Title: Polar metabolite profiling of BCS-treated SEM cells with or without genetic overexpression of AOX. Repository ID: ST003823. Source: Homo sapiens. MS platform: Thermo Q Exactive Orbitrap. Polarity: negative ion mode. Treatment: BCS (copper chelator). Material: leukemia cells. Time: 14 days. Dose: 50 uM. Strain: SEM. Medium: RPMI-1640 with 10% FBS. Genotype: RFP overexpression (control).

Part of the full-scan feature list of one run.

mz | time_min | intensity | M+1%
115.076 | 15.94 | 6.8e5 | -
156.943 | 16.09 | 9.0e4 | -
112.988 | 16.14 | 1.1e5 | -
173.958 | 16.14 | 6.2e4 | -
93.019 | 16.22 | 7.1e4 | -
279.233 | 16.38 | 6.5e4 | -
328.925 | 16.54 | 1.7e5 | -
172.958 | 16.59 | 5.0e5 | -
90.971 | 16.64 | 1.2e5 | -
93.019 | 16.77 | 5.8e4 | -
314.886 | 16.84 | 7.0e4 | -
250.948 | 16.90 | 1.3e5 | -
115.076 | 17.08 | 6.6e5 | -
172.970 | 17.26 | 9.0e4 | -
254.919 | 17.29 | 8.3e4 | -
281.248 | 17.32 | 2.1e5 | 23
279.233 | 17.32 | 9.9e4 | -
395.968 | 17.49 | 8.9e4 | -
154.960 | 17.50 | 7.7e4 | -
394.965 | 17.55 | 6.4e5 | -
94.993 | 17.58 | 2.4e5 | -
115.076 | 17.60 | 6.8e5 | -
204.913 | 17.60 | 7.1e4 | -
244.906 | 17.65 | 6.9e4 | -
310.877 | 17.66 | 7.0e4 | -
140.978 | 17.76 | 4.4e5 | -
99.009 | 17.76 | 2.4e5 | -
129.030 | 17.76 | 9.2e4 | -
121.029 | 17.78 | 6.8e5 | -
93.001 | 17.78 | 1.0e5 | -
114.020 | 17.78 | 8.8e4 | -
167.038 | 17.78 | 7.4e4 | -
124.001 | 17.81 | 1.4e5 | -
222.915 | 17.81 | 9.0e4 | -
803.074 | 17.81 | 8.4e4 | -
162.952 | 17.83 | 2.3e5 | -
825.062 | 17.83 | 9.2e4 | -
310.877 | 17.83 | 8.4e4 | -
140.934 | 17.83 | 7.1e4 | -
328.879 | 17.85 | 6.0e4 | -
228.838 | 17.86 | 1.2e5 | -
118.041 | 17.86 | 1.1e5 | -
180.926 | 17.88 | 3.3e5 | -
951.193 | 17.88 | 1.2e5 | -
412.885 | 17.88 | 1.1e5 | -
226.018 | 17.88 | 8.3e4 | -
188.869 | 17.88 | 8.0e4 | -
386.881 | 17.88 | 7.3e4 | -
228.942 | 17.91 | 3.7e5 | -
188.930 | 17.91 | 1.7e5 | -
79.865 | 17.91 | 1.5e5 | -
349.389 | 17.91 | 1.1e5 | -
120.972 | 17.91 | 1.1e5 | -
540.820 | 17.91 | 7.9e4 | -
438.865 | 17.91 | 7.7e4 | -
75.009 | 17.93 | 3.7e5 | -
388.887 | 17.93 | 2.1e5 | -
230.947 | 17.93 | 1.7e5 | -
101.989 | 17.93 | 1.3e5 | -
73.978 | 17.93 | 1.2e5 | -
760.761 | 17.93 | 9.5e4 | -
190.955 | 17.96 | 1.1e6 | -
362.891 | 17.96 | 9.0e5 | -
162.966 | 17.96 | 4.5e5 | -
246.898 | 17.96 | 4.1e5 | -
162.953 | 17.96 | 4.0e5 | -
237.932 | 17.96 | 2.5e5 | -
270.929 | 17.96 | 2.3e5 | -
218.968 | 17.96 | 1.9e5 | -
458.826 | 17.96 | 1.9e5 | -
82.973 | 17.96 | 1.8e5 | -
498.818 | 17.96 | 1.8e5 | -
228.842 | 17.96 | 1.8e5 | -
84.991 | 17.96 | 1.7e5 | -
182.923 | 17.96 | 1.2e5 | -
100.219 | 17.96 | 1.0e5 | -
400.653 | 17.96 | 1.0e5 | -
458.909 | 17.96 | 8.8e4 | -
294.768 | 17.96 | 8.6e4 | -
334.732 | 17.96 | 7.0e4 | -
442.865 | 17.98 | 6.0e5 | -
600.817 | 17.98 | 9.5e4 | -
314.900 | 17.98 | 1.3e6 | -
256.926 | 17.98 | 1.2e6 | -
613.802 | 17.98 | 1.0e6 | -
82.975 | 17.98 | 9.5e5 | -
931.696 | 17.98 | 7.1e5 | -
402.884 | 17.98 | 6.8e5 | -
164.964 | 17.98 | 6.5e5 | -
826.733 | 17.98 | 5.4e5 | -
732.094 | 17.98 | 4.6e5 | -
122.971 | 17.98 | 4.3e5 | -
162.966 | 17.98 | 3.9e5 | -
352.863 | 17.98 | 3.7e5 | -
286.890 | 17.98 | 3.3e5 | -
156.955 | 17.98 | 3.0e5 | -
343.897 | 17.98 | 3.0e5 | -
188.930 | 17.98 | 2.4e5 | -
654.793 | 17.98 | 2.4e5 | -
580.313 | 17.98 | 2.4e5 | -
692.785 | 17.98 | 2.2e5 | -
895.706 | 17.98 | 2.2e5 | -
840.763 | 17.98 | 2.1e5 | -
242.947 | 17.98 | 2.0e5 | -
271.945 | 17.98 | 1.9e5 | -
628.831 | 17.98 | 1.9e5 | -
205.974 | 17.98 | 1.8e5 | -
162.903 | 17.98 | 1.6e5 | -
394.852 | 17.98 | 1.5e5 | -
73.978 | 17.98 | 1.5e5 | -
646.791 | 17.98 | 1.5e5 | -
449.861 | 17.98 | 1.3e5 | -
136.983 | 17.98 | 1.2e5 | -
295.037 | 17.98 | 1.2e5 | -
374.888 | 17.98 | 1.1e5 | -
614.305 | 17.98 | 8.1e4 | -
674.302 | 17.98 | 6.8e4 | -
368.384 | 18.00 | 1.2e6 | 65
400.923 | 18.00 | 2.2e5 | -
334.938 | 18.00 | 1.8e5 | -
334.863 | 18.00 | 1.5e5 | -
403.878 | 18.00 | 9.1e4 | -
667.285 | 18.00 | 7.3e4 | -
228.901 | 18.00 | 6.1e4 | -
825.732 | 18.01 | 1.2e6 | -
163.963 | 18.01 | 8.2e5 | -
190.943 | 18.01 | 5.3e5 | -
666.783 | 18.01 | 4.4e5 | -
171.960 | 18.01 | 4.4e5 | -
228.922 | 18.01 | 3.9e5 | -
269.928 | 18.01 | 3.5e5 | -
931.194 | 18.01 | 3.1e5 | -
294.921 | 18.01 | 3.0e5 | -
294.886 | 18.01 | 2.9e5 | -
898.209 | 18.01 | 2.8e5 | -
244.963 | 18.01 | 2.7e5 | -
779.763 | 18.01 | 2.7e5 | -
696.774 | 18.01 | 2.7e5 | -
165.973 | 18.01 | 2.6e5 | -
400.846 | 18.01 | 2.3e5 | -
392.855 | 18.01 | 2.1e5 | -
76.200 | 18.01 | 1.3e5 | -
123.003 | 18.01 | 1.3e5 | -
335.059 | 18.01 | 1.3e5 | -
189.008 | 18.01 | 1.3e5 | -
454.851 | 18.01 | 1.3e5 | -
293.919 | 18.01 | 1.0e5 | -
481.888 | 18.01 | 8.9e4 | -
369.386 | 18.01 | 8.9e4 | -
363.887 | 18.01 | 8.6e4 | -
858.724 | 18.01 | 8.5e4 | -
540.820 | 18.01 | 6.7e4 | -
400.813 | 18.02 | 2.0e5 | -
284.958 | 18.02 | 9.8e4 | -
96.988 | 18.03 | 1.3e6 | -
908.711 | 18.03 | 1.1e6 | 12
296.919 | 18.03 | 9.7e5 | -
719.265 | 18.03 | 7.5e5 | -
686.280 | 18.03 | 6.5e5 | -
739.261 | 18.03 | 6.4e5 | 64
767.417 | 18.03 | 6.1e5 | -
277.924 | 18.03 | 6.1e5 | -
633.296 | 18.03 | 6.0e5 | -
614.803 | 18.03 | 5.5e5 | -
588.836 | 18.03 | 5.5e5 | -
772.751 | 18.03 | 5.3e5 | -
91.639 | 18.03 | 5.0e5 | -
508.836 | 18.03 | 4.8e5 | -
845.229 | 18.03 | 4.7e5 | -
759.765 | 18.03 | 4.7e5 | -
99.006 | 18.03 | 4.7e5 | -
295.405 | 18.03 | 4.2e5 | -
150.962 | 18.03 | 3.8e5 | -
334.917 | 18.03 | 3.2e5 | -
726.779 | 18.03 | 3.0e5 | -
220.179 | 18.03 | 2.8e5 | -
951.193 | 18.03 | 2.8e5 | -
825.063 | 18.03 | 2.3e5 | -
754.422 | 18.03 | 2.1e5 | -
103.413 | 18.03 | 2.1e5 | -
838.730 | 18.03 | 2.0e5 | -
168.962 | 18.03 | 1.9e5 | -
91.638 | 18.03 | 1.7e5 | -
246.942 | 18.03 | 1.6e5 | -
971.693 | 18.03 | 1.4e5 | -
375.923 | 18.03 | 1.3e5 | -
400.659 | 18.03 | 1.3e5 | -
478.857 | 18.03 | 1.2e5 | -
71.013 | 18.03 | 1.2e5 | -
334.736 | 18.03 | 1.1e5 | -
115.001 | 18.03 | 8.7e4 | -
249.171 | 18.03 | 7.7e4 | -
129.030 | 18.03 | 6.5e4 | -
441.864 | 18.05 | 1.3e6 | -
336.900 | 18.05 | 9.9e5 | -
522.863 | 18.05 | 8.6e5 | -
673.799 | 18.05 | 3.7e5 | -
567.831 | 18.05 | 2.7e5 | -
580.813 | 18.05 | 1.6e5 | -
683.777 | 18.05 | 1.4e5 | -
400.649 | 18.05 | 8.0e4 | -
144.975 | 18.05 | 1.2e6 | -
230.936 | 18.05 | 1.1e6 | -
272.921 | 18.05 | 1.0e6 | -
802.740 | 18.05 | 9.5e5 | -
864.723 | 18.05 | 9.5e5 | 33
970.688 | 18.05 | 7.8e5 | -
838.062 | 18.05 | 7.7e5 | -
950.692 | 18.05 | 7.6e5 | -
480.852 | 18.05 | 7.0e5 | -
772.249 | 18.05 | 7.0e5 | -
873.383 | 18.05 | 5.9e5 | -
754.087 | 18.05 | 5.6e5 | -
983.677 | 18.05 | 5.2e5 | -
845.730 | 18.05 | 3.6e5 | -
182.989 | 18.05 | 3.4e5 | -
898.709 | 18.05 | 2.6e5 | -
812.748 | 18.05 | 2.5e5 | -
176.976 | 18.05 | 2.3e5 | -
803.406 | 18.05 | 2.1e5 | -
979.347 | 18.05 | 2.0e5 | -
483.874 | 18.05 | 2.0e5 | -
860.720 | 18.05 | 1.8e5 | -
311.938 | 18.05 | 1.7e5 | -
752.759 | 18.05 | 1.4e5 | -
138.999 | 18.05 | 1.4e5 | -
85.752 | 18.05 | 1.2e5 | -
489.853 | 18.05 | 1.1e5 | -
354.860 | 18.05 | 1.1e5 | -
73.727 | 18.05 | 1.0e5 | -
72.535 | 18.05 | 9.7e4 | -
182.964 | 18.05 | 9.4e4 | -
484.850 | 18.07 | 6.1e5 | -
683.443 | 18.07 | 4.9e5 | -
897.708 | 18.08 | 1.3e6 | -
507.835 | 18.08 | 9.9e5 | -
296.908 | 18.08 | 7.6e5 | -
666.282 | 18.08 | 6.3e5 | -
825.230 | 18.08 | 6.1e5 | -
860.052 | 18.08 | 6.1e5 | -
309.951 | 18.08 | 5.1e5 | -
123.971 | 18.08 | 4.6e5 | -
203.987 | 18.08 | 4.0e5 | -
878.214 | 18.08 | 3.3e5 | -
548.828 | 18.08 | 3.3e5 | -
932.698 | 18.08 | 3.2e5 | -
124.972 | 18.08 | 3.2e5 | -
79.865 | 18.08 | 3.0e5 | -
706.783 | 18.08 | 2.7e5 | -
720.768 | 18.08 | 2.3e5 | -
163.015 | 18.08 | 2.2e5 | -
574.820 | 18.08 | 2.0e5 | -
100.001 | 18.08 | 1.6e5 | -
732.428 | 18.08 | 1.6e5 | -
76.200 | 18.08 | 1.5e5 | -
70.313 | 18.08 | 1.5e5 | -
699.775 | 18.08 | 1.3e5 | -
87.974 | 18.08 | 1.2e5 | -
401.082 | 18.08 | 1.2e5 | -
288.887 | 18.08 | 1.1e5 | -
83.726 | 18.08 | 9.9e4 | -
315.402 | 18.08 | 9.8e4 | -
412.886 | 18.08 | 6.6e4 | -
526.828 | 18.10 | 7.2e5 | -
294.876 | 18.10 | 1.2e5 | -
440.923 | 18.10 | 1.2e5 | -
687.283 | 18.10 | 8.2e4 | -
202.953 | 18.10 | 1.2e6 | -
719.767 | 18.10 | 7.7e5 | -
613.301 | 18.10 | 6.9e5 | -
895.373 | 18.10 | 6.2e5 | -
560.317 | 18.10 | 6.2e5 | -
468.855 | 18.10 | 5.8e5 | -
792.245 | 18.10 | 4.9e5 | -
686.781 | 18.10 | 4.4e5 | -
408.884 | 18.10 | 3.6e5 | -
124.001 | 18.10 | 2.9e5 | -
167.961 | 18.10 | 2.7e5 | -
134.973 | 18.10 | 2.1e5 | -
825.396 | 18.10 | 2.0e5 | -
789.742 | 18.10 | 1.9e5 | -
73.978 | 18.10 | 1.6e5 | -
297.914 | 18.10 | 1.6e5 | -
335.059 | 18.10 | 1.4e5 | -
359.891 | 18.10 | 1.3e5 | -
188.870 | 18.10 | 1.2e5 | -
984.179 | 18.10 | 1.2e5 | -
102.990 | 18.10 | 1.1e5 | -
248.895 | 18.10 | 1.1e5 | -
648.119 | 18.10 | 1.1e5 | -
458.910 | 18.10 | 1.0e5 | -
352.945 | 18.10 | 8.6e4 | -
99.748 | 18.10 | 7.6e4 | -
620.814 | 18.12 | 2.3e5 | -
228.913 | 18.12 | 1.2e5 | -
661.451 | 18.12 | 6.4e4 | -
164.978 | 18.13 | 1.0e6 | -
789.408 | 18.13 | 7.4e5 | -
269.958 | 18.13 | 6.1e5 | -
825.062 | 18.13 | 2.8e5 | -
838.396 | 18.13 | 2.4e5 | -
803.073 | 18.13 | 2.1e5 | -
527.329 | 18.13 | 1.7e5 | -
163.994 | 18.13 | 1.5e5 | -
82.087 | 18.13 | 1.3e5 | -
294.768 | 18.13 | 1.3e5 | -
918.712 | 18.13 | 1.3e5 | -
694.803 | 18.13 | 1.1e5 | -
400.653 | 18.13 | 1.0e5 | -
634.299 | 18.13 | 9.5e4 | -
313.917 | 18.13 | 8.1e4 | -
229.024 | 18.15 | 2.1e5 | -
253.927 | 18.15 | 1.3e5 | -
185.082 | 18.15 | 1.3e5 | -
136.983 | 18.15 | 1.0e5 | -
101.989 | 18.15 | 9.8e4 | -
760.762 | 18.15 | 9.1e4 | -
614.305 | 18.15 | 6.7e4 | -
454.351 | 18.17 | 1.8e5 | -
138.020 | 18.18 | 9.1e5 | -
185.976 | 18.18 | 1.7e5 | -
154.947 | 18.18 | 1.3e5 | -
237.124 | 18.18 | 5.8e4 | -
293.919 | 18.20 | 1.1e5 | -
284.958 | 18.20 | 9.7e4 | -
199.955 | 18.20 | 6.5e4 | -
306.922 | 18.22 | 1.4e5 | -
162.970 | 18.22 | 1.4e5 | -
229.022 | 18.22 | 1.4e5 | -
898.709 | 18.22 | 1.3e5 | -
334.732 | 18.22 | 6.8e4 | -
226.018 | 18.22 | 6.6e4 | -
789.741 | 18.25 | 1.1e5 | -
266.929 | 18.27 | 1.5e5 | -
372.894 | 18.27 | 1.4e5 | -
384.875 | 18.27 | 9.3e4 | -
139.023 | 18.27 | 8.0e4 | -
122.931 | 18.27 | 7.8e4 | -
200.957 | 18.30 | 1.1e5 | -
180.958 | 18.30 | 6.2e4 | -
172.958 | 18.32 | 2.1e5 | -
246.930 | 18.32 | 8.5e4 | -
587.798 | 18.32 | 7.6e4 | -
673.769 | 18.35 | 1.3e5 | -
799.731 | 18.35 | 1.1e5 | -
228.839 | 18.35 | 6.4e4 | -
408.855 | 18.37 | 3.6e5 | 13
620.785 | 18.37 | 1.5e5 | -
562.800 | 18.37 | 2.6e5 | -
693.765 | 18.37 | 1.7e5 | -
746.746 | 18.37 | 1.6e5 | -
726.750 | 18.37 | 1.5e5 | -
640.782 | 18.37 | 1.4e5 | -
779.734 | 18.37 | 1.4e5 | -
946.670 | 18.37 | 1.4e5 | -
832.713 | 18.37 | 1.1e5 | -
852.715 | 18.37 | 1.0e5 | -
567.801 | 18.37 | 8.6e4 | 25
522.805 | 18.39 | 4.2e5 | 8
355.873 | 18.39 | 3.3e5 | -
375.869 | 18.39 | 2.3e5 | 12
840.705 | 18.40 | 2.4e5 | -
734.737 | 18.40 | 2.2e5 | -
668.764 | 18.40 | 8.1e4 | -
787.721 | 18.40 | 7.4e4 | -
628.773 | 18.42 | 3.0e5 | 16
681.756 | 18.42 | 7.4e4 | 26
456.834 | 18.42 | 7.2e5 | -
326.909 | 18.42 | 1.1e5 | -
856.679 | 18.42 | 1.0e5 | -
648.768 | 18.42 | 9.7e4 | 26
807.717 | 18.42 | 8.8e4 | -
284.898 | 18.42 | 8.7e4 | -
93.019 | 18.42 | 8.6e4 | -
575.788 | 18.42 | 7.2e4 | -
432.873 | 18.42 | 6.5e4 | -
156.943 | 18.42 | 6.2e4 | -
644.747 | 18.44 | 1.4e5 | -
286.916 | 18.44 | 1.2e5 | -
392.881 | 18.44 | 6.9e4 | -
689.743 | 18.44 | 6.5e4 | 50
116.928 | 18.45 | 4.4e5 | -
538.779 | 18.45 | 2.3e5 | -
578.774 | 18.45 | 1.2e5 | -
363.860 | 18.45 | 1.1e5 | -
750.713 | 18.45 | 9.9e4 | -
288.895 | 18.45 | 7.8e4 | -
636.759 | 18.45 | 6.9e4 | -
664.743 | 18.45 | 6.2e4 | -
424.829 | 18.47 | 1.1e5 | -
432.816 | 18.47 | 6.5e5 | 6
472.808 | 18.47 | 3.6e5 | 5
246.904 | 18.47 | 2.5e5 | -
180.932 | 18.47 | 1.1e5 | -
245.909 | 18.47 | 1.1e5 | -
220.944 | 18.47 | 1.0e5 | -
660.720 | 18.47 | 9.6e4 | -
766.688 | 18.47 | 9.0e4 | -
326.852 | 18.50 | 1.2e6 | 3
366.844 | 18.50 | 7.2e5 | -
